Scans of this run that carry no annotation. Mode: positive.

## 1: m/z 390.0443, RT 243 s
- above 25% of base peak: 373.3184	372.3139	279.1584	149.0227
- 5-25%: 355.2172	311.2981	261.1524	167.0299	69.0758

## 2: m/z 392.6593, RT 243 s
- above 25% of base peak: 150.0259	149.0230
- 5-25%: 280.1624	279.1592	168.0373	167.0337	71.0876
- below 5%: 121.0287	57.0731

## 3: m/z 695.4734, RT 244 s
- above 25% of base peak: 695.4722	678.4352	219.1738
- 5-25%: 622.3919	580.5379	580.5135
- below 5%: 622.4172	242.1201	242.1049

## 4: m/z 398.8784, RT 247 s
- above 25% of base peak: 381.3029	380.3848	338.9686	338.8929	317.1244	299.1654	256.9649	175.0173
- 5-25%: 381.3767	381.3547	364.1561	357.9822	320.8773	317.1059	316.9265	310.3041	286.1729	285.1784	285.1713	278.9820	278.0716	256.9450	254.9399	250.1051	250.0927	199.1420	199.0680	184.1274	137.1443	59.0657

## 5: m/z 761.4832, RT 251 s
- above 25% of base peak: 761.4853	219.1743
- 5-25%: 744.4624	184.0718
- below 5%: 744.5610	743.5537	743.5317	688.4062	179.1065

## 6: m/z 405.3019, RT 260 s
- above 25% of base peak: 405.3050	149.0246
- 5-25%: 275.1707	71.0864
- below 5%: 388.3264	293.1823	293.1700	261.1620	237.1588	163.0509	127.1542	85.1054	57.0735

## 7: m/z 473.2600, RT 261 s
- above 25% of base peak: 473.2656	413.2662
- 5-25%: 414.2680	59.0626
- below 5%: 456.3345	415.2721	414.3192	386.3237	301.1494	129.1052	83.0619

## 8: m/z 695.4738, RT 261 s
- above 25% of base peak: 695.4751	580.5388	219.1739
- below 5%: 639.3179	583.2529	163.1129	59.0628

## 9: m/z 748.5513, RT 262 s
- above 25% of base peak: 748.5472
- 5-25%: 730.5355	184.0723

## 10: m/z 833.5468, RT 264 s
- above 25% of base peak: 833.5429
- 5-25%: 760.4487	704.3907	219.1737
- below 5%: 816.5154	798.5270	742.4487	686.3997	686.3646	658.4014	648.3514	648.3223	630.3137	598.3453	542.2872	524.2779	486.2189	468.2151	380.1746	362.1656	163.1106

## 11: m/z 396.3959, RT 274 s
- above 25% of base peak: 396.3927	59.0625
- 5-25%: 379.3588	338.3455
- below 5%: 379.3107	118.1236	118.0845

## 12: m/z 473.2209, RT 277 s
- above 25% of base peak: 473.2212	417.1583
- 5-25%: 361.1920	361.0960	147.0202
- below 5%: 305.0342

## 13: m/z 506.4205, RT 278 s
- above 25% of base peak: 506.4219	489.2173	88.1126
- 5-25%: 489.3407	489.3114	433.1633	377.1191	377.0916	147.0187
- below 5%: 489.1740	488.3721	433.2493	433.1425	227.2044	171.1392	115.0857

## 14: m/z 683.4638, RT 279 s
- above 25% of base peak: 623.3163
- 5-25%: 624.4404	622.3168	567.2603	511.1916	510.1852	500.4415
- below 5%: 643.3041	566.2545

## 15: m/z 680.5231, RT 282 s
- above 25% of base peak: 680.5210	621.3093	184.0726	59.0630
- 5-25%: 678.2042	622.3123	565.2506	509.1841	60.0645
- below 5%: 453.1233

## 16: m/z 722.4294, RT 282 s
- above 25% of base peak: 722.4265	621.3087
- 5-25%: 102.1279
- below 5%: 565.2520	509.1856

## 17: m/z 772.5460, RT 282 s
- above 25% of base peak: 772.5454
- 5-25%: 754.5314	184.0722
- below 5%: 713.4709	621.2967	589.4763

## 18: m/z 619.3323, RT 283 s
- above 25% of base peak: 478.4244
- 5-25%: 602.5044	478.4712

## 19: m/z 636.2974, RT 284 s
- above 25% of base peak: 636.3021	621.3083	495.4337	184.0797
- 5-25%: 621.2769	619.4313	576.2604	495.4529	451.1041

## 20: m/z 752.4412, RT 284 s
- above 25% of base peak: 752.4392	132.1383
- 5-25%: 184.0731
- below 5%: 734.5452	621.3180	478.3280	186.0789	185.0761	132.1131

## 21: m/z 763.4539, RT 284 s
- above 25% of base peak: 763.4508	143.1539	143.1173
- 5-25%: 746.5055	745.5475	703.3078	643.2959	621.3093	503.1806	338.2769	337.2693	312.2661	311.2583	184.0725
- below 5%: 548.4783	339.2956	185.0781

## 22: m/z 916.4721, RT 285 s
- above 25% of base peak: 638.3359	621.3114
- 5-25%: 565.2463	509.1827

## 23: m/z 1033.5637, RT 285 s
- above 25% of base peak: 1033.5677	643.2920	413.2664
- below 5%: 413.4195	412.4174

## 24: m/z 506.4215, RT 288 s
- above 25% of base peak: 506.4213	489.3164	88.1129
- 5-25%: 433.2544	377.1851
- below 5%: 489.3668	489.2107	488.3822	211.0853

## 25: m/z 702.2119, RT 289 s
- above 25% of base peak: 702.2122	445.1204	429.0876	371.1005	355.0695
- 5-25%: 667.1793	341.0180	297.0831	281.0520	267.0010	223.0641	184.0732
- below 5%: 644.3051	643.2900	463.1310	315.0971	207.0318

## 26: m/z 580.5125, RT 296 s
- above 25% of base peak: 580.5149	302.1433	301.1414
- 5-25%: 423.3376
- below 5%: 563.5050	562.5178	545.4904	283.1776	177.1098	133.0858

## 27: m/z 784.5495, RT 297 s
- above 25% of base peak: 784.5419
- 5-25%: 767.4449	766.5309	726.5079	643.5276	625.5164
- below 5%: 766.4852	726.3207	725.4705	655.3126	601.4803	599.5085	339.2860	184.0746

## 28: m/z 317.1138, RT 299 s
- above 25% of base peak: 317.1143
- 5-25%: 282.2448	275.1760	256.9576
- below 5%: 258.2487	111.0489	88.1127

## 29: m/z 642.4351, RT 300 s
- above 25% of base peak: 642.4354	625.4093
- 5-25%: 625.3504	505.3675	385.3021	105.0740

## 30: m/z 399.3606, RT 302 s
- above 25% of base peak: 399.3571	381.3547	354.3736
- 5-25%: 382.3367	381.3296	338.9841	338.9615	317.1096	299.1604	255.1984	250.0924	199.0769	175.0163	95.0836	59.0644
- below 5%: 381.2915	357.7536	327.3029	255.2083	193.1935	173.1278	147.1106	85.1035

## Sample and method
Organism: Homo sapiens
This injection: treatment: oleic acid 200 uM; time: 24 h; material: cultured hepatoma cells; medium: delipidated serum DMEM; strain: HuH-7 Lok; method: positive mode QTOF lipidomics; genotype: PPP1R3B knockdown (shRNA 2640)
Dataset: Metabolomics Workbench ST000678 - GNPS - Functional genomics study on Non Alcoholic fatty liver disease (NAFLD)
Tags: Metabolomics Workbench, ST000678, MS analysis
